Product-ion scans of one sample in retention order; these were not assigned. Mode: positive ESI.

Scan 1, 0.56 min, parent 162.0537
98.0587;9.5
100.0743;18.0
116.0468;5.9
117.9800;10.4
138.0778;8.1
140.0171;6.4
141.9610;5.2
143.0636;5.5
144.0477;7.8
144.0660;5.9
145.0868;6.9
147.0678;7.1
162.0526;100.0

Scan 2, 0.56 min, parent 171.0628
93.0424;38.1
99.0425;49.2
109.0693;25.4
110.0596;33.3
122.0459;100.0
124.0390;34.9
125.0332;63.5
128.0694;49.2
137.0156;57.1
137.0546;44.4
154.1068;46.0
156.0771;44.4

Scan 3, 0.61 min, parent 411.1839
176.0337;6.4
183.0826;6.6
203.1104;6.8
205.0219;7.3
232.1062;6.2
247.0201;10.2
249.2516;7.0
253.9928;6.0
285.0876;6.4
327.1566;7.3
366.1859;5.5
393.1138;6.0
394.1131;6.2
411.1822;100.0

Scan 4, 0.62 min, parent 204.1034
81.0697;7.2
90.0498;6.7
96.0431;6.4
130.1230;10.2
144.0929;7.8
146.0929;6.7
153.0507;8.0
158.1152;44.4
159.1215;7.5
171.0542;7.0
182.1335;8.6
186.0730;6.4
189.0701;9.9
204.1019;100.0

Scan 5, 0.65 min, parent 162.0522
84.9504;6.1
116.0472;7.5
116.0691;9.8
144.0408;10.1
162.0544;100.0

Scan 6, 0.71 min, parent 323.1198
111.0414;15.1
120.0822;13.5
173.0958;8.1
179.9845;9.4
185.0554;11.0
186.0894;10.3
226.9618;8.8
258.1115;10.0
260.1006;10.7
283.0363;8.1
299.0328;20.1
304.9935;13.8
306.1339;15.1
323.1210;100.0

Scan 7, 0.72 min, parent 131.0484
80.9909;4.5
84.0426;4.9
86.0945;23.0
90.9468;6.2
103.0518;100.0
104.0562;4.3
118.9999;6.4
121.9666;4.1
131.0458;22.4

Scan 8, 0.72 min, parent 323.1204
83.0444;8.4
104.0523;8.7
125.0243;9.6
153.9957;9.9
166.0888;14.7
167.0765;12.0
210.0582;9.0
225.0800;9.0
226.0644;14.1
231.0184;9.3
240.1018;10.2
260.1012;20.1
305.0730;8.7
323.1214;100.0

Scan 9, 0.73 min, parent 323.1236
120.0812;19.3
148.0424;12.8
166.0840;9.0
179.0562;8.6
187.9995;9.0
195.1130;8.6
231.0704;14.8
240.0554;9.0
242.1199;14.1
250.8416;9.7
251.0984;9.7
266.0985;14.5
311.0109;14.8
323.1194;100.0

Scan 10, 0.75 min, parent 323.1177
110.0643;7.8
141.9776;7.0
161.0551;6.7
165.0547;9.2
181.0001;7.2
187.1073;8.3
219.1041;7.0
226.0693;11.7
250.0190;6.7
295.1219;7.4
299.0331;8.5
305.1214;9.2
321.1455;9.2
323.1208;100.0

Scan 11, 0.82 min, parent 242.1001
86.0598;7.3
111.0430;8.9
137.0210;8.4
149.0443;7.0
150.9879;7.6
154.0928;6.5
164.1085;11.4
182.9632;6.5
193.0529;10.3
194.1010;7.9
216.0403;6.2
225.0762;6.8
228.9774;8.4
242.1006;100.0

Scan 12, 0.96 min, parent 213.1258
89.0584;13.5
107.0681;12.0
133.0854;17.0
136.0699;6.6
151.0874;5.3
158.0253;5.7
162.0041;5.3
166.0835;4.5
168.1008;4.2
177.1130;4.8
194.0481;4.7
195.1211;100.0
196.1300;7.6
213.1277;15.5

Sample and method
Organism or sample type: Homo sapiens
Instrument: maXis
Study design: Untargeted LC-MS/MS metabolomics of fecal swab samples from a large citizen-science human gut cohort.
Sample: material: feces; extract: 90% ethanol, resuspended in 50% methanol; clinical group: unhealthy (not otherwise specified)
Study: AmericanGut3K dataset
